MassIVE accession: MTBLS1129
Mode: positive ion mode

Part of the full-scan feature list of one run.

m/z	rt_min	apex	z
229.139	8.22	7.2e3	-
354.285	8.22	6.8e3	-
512.502	8.22	4.8e3	1
399.250	8.22	2.5e3	-
383.312	8.22	6.2e3	-
236.073	8.22	6.1e3	-
282.277	8.22	2.0e3	-
890.528	8.23	3.0e3	-
271.158	8.23	2.3e3	-
384.313	8.23	2.9e3	-
496.375	8.23	2.1e3	-
855.573	8.24	2.3e3	-
230.144	8.25	2.8e3	-
271.154	8.25	2.4e3	-
133.065	8.25	2.2e3	-
494.565	8.25	1.3e4	1
744.567	8.25	1.2e4	-
889.524	8.25	6.2e3	-
515.359	8.25	2.7e3	-
357.137	8.26	7.2e3	-
626.393	8.26	3.0e3	-
384.309	8.26	2.5e3	-
517.386	8.26	2.0e3	-
217.104	8.27	7.2e3	-
821.526	8.29	3.1e3	-
640.587	8.29	8.2e3	1
100.076	8.29	2.1e3	-
336.326	8.30	4.2e3	1
568.565	8.30	2.4e3	1
568.429	8.31	2.9e3	-
362.237	8.31	2.1e3	-
217.107	8.31	7.7e3	-
158.154	8.31	2.5e3	-
610.577	8.32	4.5e3	1
890.523	8.32	2.3e3	-
133.074	8.32	2.1e3	-
359.241	8.33	7.0e3	-
582.369	8.33	4.1e3	-
666.599	8.33	3.7e3	1
248.055	8.33	3.3e3	-
272.156	8.33	2.0e3	-
139.096	8.33	2.4e3	-
166.106	8.34	6.4e3	-
190.107	8.34	2.7e3	-
245.099	8.35	2.3e3	-
171.149	8.35	2.1e3	-
818.607	8.36	3.3e3	-
190.110	8.36	2.5e3	-
341.307	8.37	5.0e3	1
312.092	8.37	5.0e3	1
677.557	8.37	2.5e3	1
353.143	8.37	2.0e3	-
425.215	8.38	6.1e3	1
248.055	8.38	3.4e3	-
633.150	8.39	5.3e3	1
149.082	8.39	5.0e3	-
371.099	8.39	3.0e3	1
355.067	8.40	2.6e3	-
793.591	8.41	2.7e3	-
792.584	8.43	8.1e3	-
247.167	8.43	4.7e3	-
818.596	8.43	2.2e3	-
727.576	8.43	2.2e3	-
236.073	8.44	6.2e3	1
607.391	8.44	2.9e3	-
245.099	8.44	2.0e3	-
709.507	8.45	8.4e3	1
164.119	8.45	2.7e3	-
776.583	8.45	4.3e3	-
522.596	8.46	1.4e4	1
737.516	8.47	5.1e3	1
685.433	8.47	1.0e4	1
217.104	8.47	7.6e3	-
305.158	8.47	3.5e3	-
445.335	8.47	2.5e3	-
567.377	8.48	3.5e3	-
139.099	8.48	2.2e3	-
229.142	8.48	8.5e3	-
110.071	8.48	6.1e3	-
292.118	8.48	2.5e3	-
693.489	8.49	8.6e3	1
767.572	8.49	5.4e3	-
124.203	8.49	2.0e3	-
312.329	8.51	1.3e4	-
280.097	8.51	8.4e3	-
167.994	8.51	6.4e3	-
316.932	8.51	5.9e3	-
132.053	8.51	3.5e3	-
122.096	8.51	2.3e3	-
225.199	8.51	2.3e3	-
788.555	8.51	6.5e3	1
220.026	8.52	4.7e3	-
471.332	8.52	3.6e3	-
668.620	8.52	3.2e3	1
230.141	8.52	2.9e3	-
560.412	8.52	2.1e3	-
540.462	8.52	5.7e3	1
427.305	8.52	5.4e3	-
584.486	8.52	5.2e3	-
354.283	8.52	5.0e3	-
